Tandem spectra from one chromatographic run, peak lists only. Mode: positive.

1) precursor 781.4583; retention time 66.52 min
m/z  intensity
184.059  2.0
340.017  13.4
389.471  37.4
390.467  1.9
392.381  3.5
393.439  3.0
407.457  100.0
421.383  1.5
524.767  1.7
597.710  1.3
639.769  2.3
640.695  4.3
656.839  6.1
657.886  2.9
664.862  1.5
721.115  1.8
721.744  7.3
722.724  8.4
723.771  1.5
724.752  2.7
725.773  7.6
737.816  1.9
745.952  2.7
746.781  5.9
754.053  1.3
762.804  10.5
764.010  32.8
764.644  22.6

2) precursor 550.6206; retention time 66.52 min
m/z  intensity
270.315  8.9
284.295  9.7
294.315  90.4
295.319  10.3
296.331  100.0
297.334  12.3
298.311  13.4
300.326  22.8
495.265  8.2
532.582  76.3
533.584  20.2

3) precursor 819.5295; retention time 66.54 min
m/z  intensity
184.047  71.8
185.079  17.2
186.120  5.5
322.046  64.2
323.190  6.3
462.950  26.0
480.692  4.8
563.670  6.1
566.581  5.5
633.788  6.4
634.715  21.2
635.803  5.6
678.881  13.2
687.796  6.3
731.907  4.9
733.773  8.0
743.917  7.5
745.218  7.0
745.973  7.6
758.766  5.2
759.685  14.4
760.777  14.5
761.917  8.6
783.057  5.6
788.007  7.6
801.030  45.2
801.957  74.3
802.660  100.0

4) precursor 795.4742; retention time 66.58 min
m/z  intensity
184.187  20.0
340.045  23.3
403.494  94.1
404.124  5.9
510.694  5.9
612.873  6.8
614.883  16.6
615.790  54.2
616.807  8.3
632.934  5.3
633.870  11.6
653.809  8.6
654.788  67.6
655.762  5.7
664.932  6.5
669.819  7.2
671.857  10.7
679.980  7.6
735.811  12.1
736.780  34.3
737.915  15.0
738.934  11.9
739.859  86.9
751.917  5.6
759.790  5.0
777.014  39.6
777.949  100.0
778.649  59.5

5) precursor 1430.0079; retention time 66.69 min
m/z  intensity
439.928  24.1
549.515  21.1
576.800  37.3
578.503  23.6
653.703  22.5
773.851  34.7
822.810  22.7
827.639  34.9
847.470  25.0
849.785  24.7
851.544  28.5
852.883  36.5
853.554  31.7
854.829  100.0
855.979  26.2
1008.915  21.2
1096.054  83.6
1121.017  22.3
1124.333  24.5
1198.573  25.1
1282.011  24.1
1314.197  21.0
1333.239  20.9
1370.476  41.6
1386.702  28.9
1411.521  61.2
1412.547  52.6
1413.304  21.7

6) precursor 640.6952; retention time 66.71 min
m/z  intensity
143.170  1.4
201.251  1.5
202.144  1.1
283.356  1.6
285.282  1.3
381.367  1.1
384.464  1.6
426.496  1.1
464.666  1.2
479.534  1.2
523.796  1.1
555.745  1.1
564.806  1.1
568.768  2.7
580.710  2.1
582.503  1.4
583.864  1.4
584.668  2.7
587.750  1.2
596.805  1.6
604.803  13.7
605.751  20.6
622.775  100.0
623.833  10.9

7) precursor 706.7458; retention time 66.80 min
m/z  intensity
184.095  30.9
381.463  2.2
422.659  2.6
454.472  2.6
536.809  1.9
564.749  2.0
565.688  5.7
579.543  3.9
580.524  23.4
581.459  3.9
590.715  2.5
618.412  2.1
632.922  2.0
643.888  3.3
646.912  8.7
647.884  4.2
648.813  11.7
649.659  3.4
650.781  2.2
660.882  5.3
661.899  1.9
670.865  7.1
671.820  6.2
672.814  2.4
674.871  4.2
688.804  100.0
689.813  53.5
690.588  2.9

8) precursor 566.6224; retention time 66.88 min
m/z  intensity
125.135  2.2
139.112  2.1
153.144  3.1
195.180  1.2
267.317  6.1
281.323  8.3
282.354  9.3
298.352  5.1
299.328  3.1
300.344  11.8
310.374  4.9
314.348  1.5
326.370  1.7
328.353  1.8
356.398  1.3
536.715  2.1
547.693  4.1
548.779  18.5
549.700  100.0

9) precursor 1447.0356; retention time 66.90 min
m/z  intensity
504.444  12.6
675.508  13.9
771.805  14.1
836.972  24.2
838.649  15.5
844.822  12.0
845.604  11.7
848.735  19.5
851.838  24.9
867.629  16.1
871.699  24.5
872.698  45.3
874.712  12.9
1120.338  20.5
1164.015  19.3
1177.063  21.9
1177.808  13.9
1180.776  13.3
1303.800  13.5
1362.276  23.4
1383.210  14.3
1386.401  26.9
1387.484  32.2
1411.142  18.0
1415.263  16.8
1417.210  25.9
1429.550  100.0
1430.407  20.1

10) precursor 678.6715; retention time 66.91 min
m/z  intensity
184.142  1.0
590.855  1.3
604.841  1.1
605.891  1.2
618.677  5.0
619.700  1.5
620.823  6.8
622.695  2.0
625.894  1.4
632.758  3.1
633.923  1.2
642.750  3.6
643.803  5.5
644.943  2.9
646.855  3.2
649.945  1.3
660.841  100.0
661.740  36.5
662.860  1.0

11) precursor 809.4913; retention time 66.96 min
m/z  intensity
184.073  1.4
305.353  2.3
335.351  1.0
340.043  13.2
347.412  1.2
417.504  44.1
418.177  1.3
435.500  100.0
749.749  2.1
750.727  4.8
753.846  1.4
791.282  3.9
792.406  27.5

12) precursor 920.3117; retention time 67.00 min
m/z  intensity
125.000  3.9
147.065  2.1
149.045  64.7
167.055  22.4
184.073  53.4
207.032  5.9
209.011  5.3
221.084  80.1
225.043  100.0
227.022  5.3
239.095  57.6
266.999  1.2
281.051  30.1
283.030  2.0
285.009  9.4
295.103  5.9
299.061  52.4
313.113  1.3
341.017  2.4
355.069  6.8
359.028  4.5

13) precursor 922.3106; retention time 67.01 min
m/z  intensity
149.045  69.6
150.044  7.3
151.042  8.2
167.055  25.9
184.073  70.0
185.077  7.5
221.084  100.0
222.085  22.1
223.080  17.6
225.043  90.5
226.043  22.7
227.038  15.5
239.095  65.7
240.095  15.7
241.091  12.6
281.051  24.4
282.051  9.4
283.048  7.8
295.103  24.4
296.104  8.3
297.100  7.5
299.062  48.9
300.062  15.0
301.059  16.0
313.113  5.9
355.069  10.0
369.122  7.1
524.573  5.5

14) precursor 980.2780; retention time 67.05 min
m/z  intensity
149.045  87.5
150.044  10.2
167.055  29.3
221.084  71.2
222.084  19.9
225.043  60.7
226.042  12.5
239.095  46.7
240.095  11.8
281.051  52.4
282.051  19.4
285.009  32.5
286.009  10.1
299.062  100.0
300.062  36.9
341.018  39.1
342.018  18.2
344.976  18.4
345.975  7.9
355.070  76.4
356.070  40.4
359.028  88.0
360.029  50.5
400.985  8.7
415.036  33.0
416.037  24.9
429.088  21.0
430.090  15.2

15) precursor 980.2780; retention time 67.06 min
m/z  intensity
149.045  69.7
167.055  22.2
207.032  2.6
209.012  2.7
221.084  61.8
223.063  2.2
225.043  53.4
227.022  3.0
239.095  45.8
266.998  2.9
281.051  50.6
285.010  30.6
295.103  5.8
299.062  100.0
324.986  2.7
326.966  3.0
341.018  39.9
342.998  2.1
344.976  16.6
355.070  81.5
359.029  92.4
400.985  9.9
415.037  40.9
418.995  8.4
429.089  23.1
460.949  2.1
475.004  6.3
503.105  2.5

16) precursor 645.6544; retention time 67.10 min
m/z  intensity
281.264  4.7
295.319  4.8
309.275  6.2
323.368  7.0
337.359  6.3
351.378  7.5
365.402  7.9
379.437  9.6
393.458  9.8
407.407  8.5
421.473  10.5
435.522  10.4
449.513  10.9
463.544  13.7
491.570  10.7
505.605  11.2
529.662  4.3
533.715  6.8
543.741  4.4
547.654  7.1
561.669  10.2
575.686  6.7
587.714  7.7
589.760  6.3
599.784  4.4
609.775  9.1
627.796  100.0
628.752  4.6

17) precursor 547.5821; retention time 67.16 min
m/z  intensity
123.103  7.3
139.059  2.6
151.168  13.4
165.184  7.2
179.123  7.4
193.227  8.6
211.248  2.8
235.281  4.4
278.342  5.2
305.271  5.8
309.381  9.2
319.396  2.7
361.306  6.7
379.416  12.8
417.468  4.0
435.697  9.9
445.690  3.6
463.692  11.8
474.577  21.4
477.651  10.6
487.546  3.6
489.524  3.8
491.587  7.2
511.592  3.7
515.666  4.6
529.098  12.1
529.733  100.0
530.668  34.5

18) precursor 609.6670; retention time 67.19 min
m/z  intensity
221.098  3.4
267.130  2.2
281.074  5.3
296.360  1.3
355.127  100.0
355.900  2.5
371.171  5.9
415.130  1.2
553.561  2.5
563.726  3.5
577.290  5.3
590.816  15.3
591.769  19.1
592.910  8.1

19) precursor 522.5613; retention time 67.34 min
m/z  intensity
504.670  100.0

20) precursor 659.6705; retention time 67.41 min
m/z  intensity
225.215  6.0
239.238  5.5
253.255  5.9
281.317  8.8
309.360  8.3
337.389  8.4
351.406  10.8
365.381  10.4
379.440  11.3
407.451  11.5
421.503  8.1
435.519  9.2
463.558  7.8
491.590  9.0
519.760  8.0
533.585  10.5
547.810  4.9
561.752  5.2
571.718  5.7
575.708  8.3
589.681  6.8
601.704  7.5
603.864  9.6
613.813  8.8
623.756  10.6
640.982  6.9
641.817  100.0
642.693  8.9

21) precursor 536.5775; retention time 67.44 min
m/z  intensity
281.120  22.6
503.240  36.8
518.071  3.3
519.222  100.0
519.825  6.6

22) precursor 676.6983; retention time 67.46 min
m/z  intensity
321.367  2.1
365.431  1.5
366.411  2.6
490.696  1.5
504.779  1.4
546.527  2.0
600.758  1.9
602.801  3.0
603.801  5.0
604.787  3.6
616.772  5.5
617.778  1.8
618.723  3.8
620.801  4.4
623.894  1.8
630.903  2.9
632.833  1.7
634.847  3.5
640.862  8.3
641.796  12.4
643.932  5.2
644.810  12.4
646.760  3.0
648.860  7.3
649.938  1.6
658.824  86.6
659.809  100.0
660.724  1.6

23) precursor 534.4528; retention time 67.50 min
m/z  intensity
266.315  24.5
296.338  43.5
490.715  25.4
504.725  20.2
516.570  100.0
517.425  23.5

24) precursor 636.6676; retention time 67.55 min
m/z  intensity
281.323  3.0
314.381  4.1
340.415  4.3
352.385  6.5
353.384  2.5
368.396  6.7
382.744  2.6
523.735  7.6
548.693  2.8
562.703  2.9
576.669  6.1
578.578  12.4
580.758  9.2
581.529  1.9
583.773  4.7
590.107  2.1
590.803  21.1
592.487  2.1
594.795  4.6
600.905  6.2
601.725  19.0
602.766  3.3
604.797  3.7
606.730  5.5
608.800  3.7
618.718  100.0
619.720  72.6
620.708  1.9

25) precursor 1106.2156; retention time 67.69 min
m/z  intensity
296.331  3.6
297.335  3.1
534.591  1.0
535.600  1.6
552.607  50.6
553.610  100.0
554.614  50.4

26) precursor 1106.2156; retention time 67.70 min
m/z  intensity
552.887  54.0
553.772  100.0
554.692  49.8
555.529  2.2

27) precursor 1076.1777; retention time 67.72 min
m/z  intensity
268.300  12.1
269.303  1.3
272.295  1.4
282.316  1.4
296.331  34.1
297.334  4.0
300.326  3.7
506.566  5.5
507.568  1.2
524.576  95.2
525.580  22.9
534.597  5.7
535.600  1.5
538.592  1.2
552.607  100.0
553.611  25.1

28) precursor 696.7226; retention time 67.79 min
m/z  intensity
352.657  6.6
408.660  4.7
454.698  6.9
550.750  3.1
551.844  8.4
564.860  9.5
565.843  13.2
589.853  6.3
608.901  7.6
613.995  6.5
624.780  3.4
625.891  3.2
626.829  3.1
631.745  9.8
634.043  5.0
636.894  4.9
638.885  4.1
639.982  3.0
640.731  6.1
643.804  5.3
647.818  3.7
660.866  6.6
661.798  14.9
662.946  4.6
664.658  4.1
677.994  32.0
678.934  100.0
679.791  33.1

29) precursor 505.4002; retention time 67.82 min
m/z  intensity
121.148  2.4
123.130  2.7
137.140  5.1
169.151  3.3
179.189  3.7
221.175  3.5
235.281  2.7
249.057  3.0
253.147  7.7
281.200  5.8
282.203  5.2
283.235  7.3
361.435  5.7
393.452  2.9
417.290  5.0
421.684  4.4
431.662  7.0
445.469  5.9
447.457  11.1
449.535  2.9
461.454  4.6
469.506  6.5
470.339  3.1
487.554  100.0
488.325  5.4
489.300  3.6
496.276  4.8
497.073  6.1

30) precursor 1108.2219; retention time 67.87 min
m/z  intensity
296.330  2.3
297.334  3.5
298.337  1.8
536.601  2.1
552.608  15.4
553.611  67.3
554.614  100.0
555.617  63.3
556.619  16.4

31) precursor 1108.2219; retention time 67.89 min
m/z  intensity
552.728  17.0
553.784  66.6
554.721  100.0
555.692  66.8
556.715  18.8
1090.263  1.2

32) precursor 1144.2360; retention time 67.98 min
m/z  intensity
513.697  5.8
552.889  39.7
566.683  7.1
592.754  100.0
595.025  6.3
604.706  4.6
613.508  4.1
621.718  5.0
695.695  5.3
723.714  4.4
726.125  8.3
759.687  11.9
782.990  6.4
810.813  11.3
820.840  4.4
831.857  5.9
873.856  5.2
885.384  4.5
891.893  16.3
892.826  10.1
1024.284  4.9
1081.292  6.6
1084.275  10.8
1100.478  5.2
1107.918  9.7
1112.155  5.9
1126.324  41.1
1127.146  9.2

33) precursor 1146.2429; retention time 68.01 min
m/z  intensity
519.515  3.2
534.665  1.9
538.603  2.2
540.552  1.6
542.600  2.1
552.779  48.6
553.912  1.6
554.743  2.3
593.833  5.7
594.783  100.0
595.514  4.0
608.858  6.5
622.748  2.0
661.963  2.7
753.938  1.6
759.876  8.5
892.698  1.6
893.785  3.0
896.191  1.5
1072.215  2.3
1086.171  3.0
1086.976  1.6
1102.226  1.6
1113.331  2.5
1114.191  1.7
1128.295  17.2
1129.450  3.1
1146.240  33.4

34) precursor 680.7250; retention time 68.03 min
m/z  intensity
352.355  6.4
549.773  3.0
590.775  3.1
593.780  12.9
594.968  5.5
595.806  17.1
596.870  3.1
601.846  3.1
604.838  5.3
605.834  8.6
622.653  3.1
624.756  9.5
627.803  11.4
634.859  4.6
644.898  8.8
645.815  36.3
661.948  18.6
662.858  96.3
663.788  100.0

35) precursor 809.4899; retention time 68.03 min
m/z  intensity
95.085  4.3
97.101  2.5
104.107  1.2
106.967  1.4
107.085  1.8
109.101  3.9
111.117  2.4
121.101  1.5
123.080  1.4
123.117  3.0
125.000  4.7
135.117  1.3
137.096  1.7
137.131  1.9
146.982  11.2
184.073  100.0
185.077  13.5
340.001  1.3
457.287  1.3
552.599  1.4
626.583  10.4
791.763  1.2

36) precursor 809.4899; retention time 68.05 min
m/z  intensity
184.065  13.9
185.076  3.5
340.038  16.5
418.417  2.8
435.509  100.0
527.517  6.1
541.667  2.3
552.827  4.2
555.653  3.0
625.734  3.2
626.758  8.1
685.788  3.8
711.897  2.2
721.818  2.3
748.985  3.2
749.750  11.5
750.737  82.5
751.726  6.5
752.903  6.1
753.796  6.5
764.080  2.4
765.891  2.3
768.023  2.5
777.870  2.5
781.974  2.5
791.018  25.4
791.930  45.4
792.742  31.6

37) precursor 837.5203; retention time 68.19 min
m/z  intensity
333.380  1.4
340.058  13.2
361.422  1.3
375.435  1.4
463.527  100.0
464.378  1.4
652.765  1.1
654.736  1.8
778.029  4.5
778.785  45.8
779.823  1.8
780.845  3.3
781.858  4.4
818.898  4.0
820.001  13.4
820.748  13.7

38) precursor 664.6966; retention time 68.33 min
m/z  intensity
95.086  4.3
97.101  4.3
109.101  3.1
111.117  3.1
123.117  5.7
184.073  2.4
311.296  2.1
324.360  3.5
340.357  6.2
341.361  2.7
342.356  2.8
352.389  3.1
354.336  4.4
366.375  2.4
382.372  2.1
395.263  5.4
410.398  3.8
439.199  3.2
440.202  4.7
495.266  27.2
496.268  65.0
551.328  24.4
552.331  100.0
590.662  4.4
607.392  4.8
608.393  55.3
646.682  15.8
647.544  11.3

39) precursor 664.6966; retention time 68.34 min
m/z  intensity
340.401  1.5
354.414  1.4
380.456  1.4
551.486  3.3
552.448  12.7
590.856  2.3
604.803  1.7
606.577  2.8
607.584  14.3
608.502  100.0
609.448  2.0
611.738  4.6
628.872  2.6
629.751  46.3
645.860  2.0
646.802  23.5
647.756  17.2

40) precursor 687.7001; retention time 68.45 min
m/z  intensity
337.375  5.0
351.399  5.5
379.365  6.8
407.471  7.1
431.261  7.8
432.194  7.8
435.490  8.9
449.510  9.6
463.552  8.1
477.549  9.1
491.584  8.3
519.651  9.1
533.672  8.7
547.679  8.1
554.765  10.7
555.760  19.9
556.771  7.7
561.664  10.1
575.736  5.7
585.761  4.8
589.715  7.5
603.718  10.3
617.876  5.7
629.645  6.7
631.776  4.8
651.846  11.0
669.007  6.6
669.850  100.0

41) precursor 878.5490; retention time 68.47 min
m/z  intensity
183.975  31.6
283.315  6.0
549.560  6.0
595.658  14.4
596.719  13.4
597.714  13.3
598.653  6.1
599.766  7.6
600.635  5.6
603.781  5.9
613.705  6.0
623.686  7.0
624.678  10.4
737.903  16.4
804.985  8.3
818.242  10.6
818.917  9.9
819.820  12.0
820.916  15.9
822.808  9.6
833.072  8.7
835.084  6.1
843.005  5.8
844.102  7.0
851.006  8.0
859.942  30.6
860.972  100.0
861.896  28.6

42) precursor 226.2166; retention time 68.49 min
m/z  intensity
72.089  7.5
86.102  43.8
122.144  2.0
126.089  2.1
133.117  1.2
136.124  1.1
140.168  2.1
141.137  25.2
142.152  4.4
155.175  6.9
164.215  1.5
166.144  41.3
167.163  100.0
168.176  8.6
179.201  1.9
181.185  1.3
184.124  2.5
191.227  1.9
192.230  2.0
198.255  1.6
207.167  3.2
208.190  26.1
209.211  19.6
210.155  1.6

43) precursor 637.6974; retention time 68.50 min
m/z  intensity
90.962  2.0
95.086  2.4
109.102  1.8
177.885  1.6
189.179  1.5
192.078  1.6
256.162  1.5
259.205  8.5
266.285  1.8
281.100  1.6
292.099  1.4
300.326  3.2
301.329  3.9
473.196  1.5
479.065  1.5
520.724  1.6
535.979  1.7
549.621  2.1
552.606  2.2
591.625  26.6
619.644  3.5
624.670  1.4
629.038  1.9
637.706  100.0

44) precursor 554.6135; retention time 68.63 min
m/z  intensity
296.331  23.3
297.335  31.8
298.338  4.1
300.326  2.8
301.329  3.8
535.601  15.9
536.604  4.8
554.614  100.0

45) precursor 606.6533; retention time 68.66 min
m/z  intensity
294.357  4.9
298.348  3.6
312.373  5.5
326.388  5.2
340.423  100.0
341.318  2.8
354.421  3.1
570.943  2.7
587.762  3.3
588.769  28.4
589.743  10.7

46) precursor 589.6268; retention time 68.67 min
m/z  intensity
123.104  3.8
137.173  3.0
151.147  11.3
165.199  5.5
179.212  4.4
225.286  2.3
239.264  2.6
253.319  2.6
295.350  3.3
323.387  5.5
365.433  6.0
417.512  2.8
435.673  13.2
445.677  4.3
449.653  9.7
477.676  11.5
491.698  8.3
501.691  2.6
505.730  12.3
519.688  9.3
529.564  2.6
531.656  3.4
533.807  5.5
543.845  8.1
553.714  4.3
570.860  2.5
571.751  100.0
572.756  8.0

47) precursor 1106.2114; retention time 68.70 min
m/z  intensity
296.332  3.2
297.335  2.5
535.601  1.6
552.607  46.6
553.611  100.0
554.614  49.1

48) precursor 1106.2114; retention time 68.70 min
m/z  intensity
552.796  51.5
553.759  100.0
554.734  53.2
555.506  1.8

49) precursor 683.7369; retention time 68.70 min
m/z  intensity
132.138  18.3
133.141  3.2
149.044  1.2
221.084  1.1
225.043  1.1
296.331  1.9
297.334  1.2
341.018  1.8
355.070  2.0
359.028  4.3
535.600  1.1
552.607  20.7
553.610  100.0

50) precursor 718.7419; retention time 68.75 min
m/z  intensity
184.011  4.0
324.385  1.3
393.461  1.3
433.478  1.3
574.891  1.4
577.603  40.7
644.877  1.5
646.832  1.9
657.983  1.4
658.818  3.8
659.786  2.6
660.806  5.9
661.735  1.8
662.934  6.5
665.827  2.3
672.868  2.4
673.847  1.5
676.764  2.8
682.824  3.4
683.810  12.6
685.931  2.4
686.886  4.9
688.941  1.3
691.009  1.6
699.902  11.2
700.863  43.1
701.833  100.0
702.824  2.6

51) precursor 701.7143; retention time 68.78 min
m/z  intensity
267.280  5.1
281.285  5.6
295.339  6.4
309.340  6.9
323.372  7.2
337.367  6.2
365.442  8.6
379.440  7.1
421.473  5.9
431.463  5.4
449.536  6.5
477.577  6.3
491.583  7.0
505.712  5.9
533.617  6.0
547.694  4.8
561.714  6.5
575.671  5.2
613.737  6.9
617.758  6.1
641.802  5.5
643.793  8.4
645.810  5.6
655.873  5.2
665.810  9.5
683.068  12.3
683.878  100.0
684.781  8.0

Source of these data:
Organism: Homo sapiens
MS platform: LTQ Orbitrap Velos
Time: 12 h
Treatment: mock infection (control)
Material: primary lung fibroblasts
Method: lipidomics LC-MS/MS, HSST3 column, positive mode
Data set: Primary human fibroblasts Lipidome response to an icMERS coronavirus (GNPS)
